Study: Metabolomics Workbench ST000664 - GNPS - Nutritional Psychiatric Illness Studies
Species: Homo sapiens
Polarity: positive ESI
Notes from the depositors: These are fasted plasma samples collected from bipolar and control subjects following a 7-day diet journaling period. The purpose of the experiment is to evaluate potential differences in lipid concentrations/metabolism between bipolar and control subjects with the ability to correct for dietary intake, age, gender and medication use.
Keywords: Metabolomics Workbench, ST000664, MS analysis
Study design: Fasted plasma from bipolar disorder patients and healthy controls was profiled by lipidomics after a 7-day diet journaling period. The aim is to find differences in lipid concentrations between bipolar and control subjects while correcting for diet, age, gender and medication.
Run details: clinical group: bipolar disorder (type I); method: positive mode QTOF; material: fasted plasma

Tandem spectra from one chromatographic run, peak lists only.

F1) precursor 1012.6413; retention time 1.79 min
104.1071 = 86 / 485.2550 = 82 / 496.3361 = 58 / 518.3218 = 269 / 519.3307 = 74 / 522.3439 = 103 / 544.3356 = 999 / 545.3361 = 151 / 952.3902 = 190 / 952.5623 = 60

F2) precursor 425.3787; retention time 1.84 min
89.0608 = 242 / 90.0638 = 53 / 133.0857 = 357 / 134.0894 = 150 / 177.1123 = 68 / 195.1201 = 49 / 239.1490 = 999 / 240.1532 = 865 / 408.3401 = 886

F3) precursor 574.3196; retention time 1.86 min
119.0859 = 315 / 184.0728 = 58 / 271.1347 = 47 / 289.1455 = 42 / 421.2047 = 195 / 423.2220 = 145 / 556.3731 = 41 / 557.2921 = 999 / 574.3206 = 309

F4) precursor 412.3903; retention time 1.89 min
59.0620 = 222 / 59.0700 = 102 / 100.1131 = 375 / 148.8959 = 113 / 217.0165 = 764 / 218.0229 = 999 / 232.9744 = 198 / 232.9883 = 591 / 293.0028 = 411 / 311.0192 = 109 / 352.0275 = 93 / 352.0446 = 230 / 395.2348 = 123 / 412.3903 = 402

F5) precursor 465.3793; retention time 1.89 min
59.0628 = 155 / 131.0941 = 87 / 163.1539 = 78 / 167.0618 = 98 / 195.0418 = 149 / 197.0733 = 85 / 220.1260 = 311 / 223.1616 = 159 / 225.0547 = 137 / 235.1469 = 999 / 237.1621 = 270 / 313.1321 = 216 / 331.1505 = 782 / 343.2042 = 85

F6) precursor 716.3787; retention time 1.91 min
184.0771 = 102 / 504.3454 = 60 / 522.3544 = 999 / 716.3845 = 142

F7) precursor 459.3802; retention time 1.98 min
59.0626 = 999 / 195.0408 = 169 / 265.1188 = 119 / 303.2381 = 56 / 304.2195 = 56 / 319.1975 = 299 / 339.1329 = 60 / 371.1805 = 151 / 396.9918 = 48 / 398.9794 = 108 / 401.2025 = 438 / 442.3024 = 51 / 442.3292 = 51

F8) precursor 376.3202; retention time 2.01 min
81.0708 = 9 / 98.9749 = 20 / 217.0155 = 20 / 256.9667 = 174 / 267.2747 = 11 / 274.9524 = 11 / 314.9654 = 18 / 315.9980 = 36 / 335.1823 = 66 / 341.2617 = 22 / 341.2902 = 38 / 341.3078 = 165 / 359.3131 = 128 / 376.3206 = 999

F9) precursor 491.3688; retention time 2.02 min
59.0669 = 42 / 195.0387 = 51 / 211.1287 = 133 / 217.0164 = 301 / 239.1689 = 57 / 297.2394 = 999 / 323.1074 = 66 / 435.2237 = 51 / 435.2502 = 128 / 491.3722 = 335

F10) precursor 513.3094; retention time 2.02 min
104.1056 = 189 / 125.0008 = 184 / 127.0039 = 126 / 148.8903 = 198 / 184.0727 = 999 / 185.0771 = 660 / 186.0791 = 643 / 187.0818 = 250 / 195.0380 = 374 / 232.9843 = 498 / 250.9898 = 149 / 319.1918 = 710 / 493.3385 = 209 / 495.3584 = 583

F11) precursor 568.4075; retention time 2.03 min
184.0730 = 127 / 492.3434 = 63 / 510.3547 = 999 / 568.4032 = 129

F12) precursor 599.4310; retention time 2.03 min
59.0643 = 155 / 104.1048 = 70 / 116.9678 = 62 / 184.0608 = 62 / 184.0781 = 185 / 195.0452 = 64 / 217.0163 = 144 / 319.1935 = 896 / 477.0977 = 75 / 510.3410 = 78 / 512.3628 = 221 / 564.5253 = 109 / 581.4145 = 83 / 599.4365 = 999

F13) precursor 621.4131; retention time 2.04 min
195.0298 = 58 / 196.0423 = 23 / 217.0247 = 37 / 232.9834 = 51 / 427.0391 = 35 / 427.2585 = 190 / 517.1746 = 190 / 522.3194 = 38 / 522.3521 = 317 / 522.3791 = 115 / 541.4476 = 78 / 603.0242 = 92 / 604.3500 = 82 / 621.4060 = 999

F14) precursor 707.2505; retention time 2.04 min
232.9805 = 112 / 324.9125 = 131 / 427.0074 = 999 / 445.0190 = 192 / 512.3640 = 92 / 512.3747 = 49 / 513.2180 = 56 / 603.1345 = 40 / 603.2125 = 54 / 647.3171 = 42 / 705.0166 = 43 / 707.2416 = 759

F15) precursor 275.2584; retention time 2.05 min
57.0745 = 230 / 59.0611 = 156 / 71.0916 = 321 / 98.9750 = 101 / 113.9533 = 569 / 131.9599 = 117 / 136.9255 = 178 / 154.9814 = 740 / 172.9826 = 200 / 199.0894 = 287 / 217.0193 = 999 / 256.9536 = 163 / 256.9646 = 610 / 275.2569 = 421

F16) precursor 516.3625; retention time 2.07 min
104.1045 = 34 / 104.1100 = 66 / 327.2936 = 55 / 333.3028 = 25 / 413.2697 = 96 / 457.2916 = 488 / 457.3180 = 65 / 516.3655 = 999

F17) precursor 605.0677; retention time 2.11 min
217.0176 = 999 / 411.0478 = 981 / 587.0565 = 46 / 605.0703 = 110

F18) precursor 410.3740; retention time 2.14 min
59.0630 = 544 / 115.0758 = 25 / 149.0235 = 494 / 167.0332 = 32 / 261.1479 = 30 / 279.1555 = 54 / 375.2637 = 26 / 393.2220 = 74 / 393.2565 = 46 / 393.3100 = 26 / 410.3738 = 999

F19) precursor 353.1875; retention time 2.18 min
83.0513 = 84 / 146.8726 = 105 / 148.8890 = 112 / 195.0340 = 30 / 232.9824 = 489 / 250.9854 = 54 / 250.9975 = 47 / 293.0019 = 393 / 294.0014 = 36 / 308.3070 = 46 / 311.0155 = 94 / 318.2838 = 32 / 336.2970 = 421 / 353.1896 = 999

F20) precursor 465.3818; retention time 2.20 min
171.1483 = 69 / 283.1734 = 167 / 292.3042 = 212 / 293.3018 = 999 / 293.3267 = 85 / 299.0796 = 100 / 310.3074 = 266 / 311.3179 = 693 / 345.2077 = 372 / 346.2105 = 62 / 391.2841 = 177 / 405.0069 = 93 / 447.3111 = 627 / 448.2414 = 196

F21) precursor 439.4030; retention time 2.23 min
89.0606 = 215 / 90.0644 = 53 / 133.0860 = 272 / 134.0900 = 102 / 177.1096 = 58 / 195.1210 = 42 / 239.1493 = 999 / 240.1521 = 872 / 319.1888 = 47 / 422.3574 = 657

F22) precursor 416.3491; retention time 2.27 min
59.0620 = 175 / 119.0904 = 52 / 195.0673 = 57 / 295.1942 = 307 / 296.1978 = 999 / 304.0860 = 48 / 313.2102 = 106 / 314.2087 = 122 / 314.2206 = 53 / 325.1924 = 59 / 355.2264 = 97 / 356.2152 = 305 / 399.2574 = 48 / 399.3239 = 62

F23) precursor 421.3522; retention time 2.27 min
133.0859 = 99 / 171.1449 = 37 / 239.1477 = 77 / 239.1714 = 88 / 257.0004 = 217 / 257.0243 = 46 / 279.2139 = 48 / 313.9930 = 51 / 320.2447 = 77 / 326.0323 = 77 / 361.2260 = 824 / 379.2304 = 466 / 386.3434 = 56 / 421.3481 = 999

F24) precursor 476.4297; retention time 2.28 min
100.1125 = 149 / 295.1951 = 484 / 296.1975 = 999 / 313.2060 = 55 / 314.2035 = 131 / 355.2152 = 105 / 356.2191 = 445 / 374.2368 = 49 / 416.2626 = 65 / 459.2789 = 63 / 476.4312 = 618

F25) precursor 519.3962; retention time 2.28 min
104.9920 = 29 / 262.9854 = 35 / 295.1841 = 33 / 295.2017 = 27 / 301.2151 = 65 / 405.3576 = 30 / 417.2097 = 62 / 459.1591 = 29 / 459.1976 = 399 / 459.2231 = 25 / 460.2493 = 54 / 460.2726 = 28 / 501.3839 = 48 / 519.3975 = 999

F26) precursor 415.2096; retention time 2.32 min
295.1952 = 999 / 313.2061 = 167 / 355.2182 = 235 / 415.2125 = 211

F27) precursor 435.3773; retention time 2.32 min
59.0623 = 333 / 103.0921 = 14 / 119.0928 = 44 / 195.0347 = 41 / 217.0166 = 20 / 279.2306 = 53 / 297.2287 = 23 / 314.9853 = 111 / 377.1999 = 176 / 417.3310 = 46 / 435.3770 = 999

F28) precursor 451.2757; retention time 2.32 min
59.0628 = 471 / 59.0697 = 94 / 100.1149 = 183 / 195.0395 = 306 / 281.2092 = 34 / 295.1952 = 589 / 313.2085 = 72 / 355.2715 = 268 / 390.9735 = 161 / 391.0070 = 80 / 391.1312 = 121 / 434.2193 = 127 / 451.2751 = 999

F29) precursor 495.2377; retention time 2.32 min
217.0220 = 360 / 239.0023 = 999 / 259.0603 = 44 / 301.2060 = 99 / 377.1914 = 78 / 435.2183 = 85 / 452.9972 = 46

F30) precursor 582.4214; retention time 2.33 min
184.0742 = 486 / 524.3714 = 999
